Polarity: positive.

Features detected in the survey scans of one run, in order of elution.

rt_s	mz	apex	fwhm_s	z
199	514.051	9.1e0	2	-
201	265.160	2.1e1	3	-
201	102.093	2.8e1	14	-
202	581.165	1.4e1	5	-
202	112.018	9.3e0	5	-
202	100.509	7.1e0	3	-
203	599.178	3.0e1	5	-
206	186.962	2.6e1	5	-
207	201.023	9.1e0	3	-
208	112.016	1.0e1	3	-
209	186.959	3.3e1	6	-
209	110.019	1.2e1	11	-
209	112.958	9.1e0	7	-
211	112.014	1.1e1	5	-
212	111.020	2.7e1	21	-
212	169.981	8.1e0	3	-
214	127.075	1.8e1	3	-
214	438.193	5.4e1	3	-
214	171.990	1.0e1	5	-
215	110.020	1.0e1	5	-
215	185.986	7.1e0	6	-
216	607.603	3.0e1	3	-
216	681.072	1.8e1	4	-
217	186.962	2.8e1	3	-
217	695.084	1.8e1	2	-
217	158.010	1.8e1	2	-
217	609.124	1.7e1	4	-
217	111.983	1.4e1	9	-
217	318.028	9.1e0	4	-
217	724.078	7.1e0	4	-
217	107.071	7.1e0	4	-
217	115.970	9.1e0	4	-
219	114.964	9.1e0	3	-
219	100.509	1.1e1	4	-
220	128.952	3.9e1	9	-
220	236.943	7.1e0	5	-
221	467.125	3.0e1	4	-
222	117.934	7.9e0	7	-
223	743.213	3.4e1	3	-
223	182.972	1.6e1	3	-
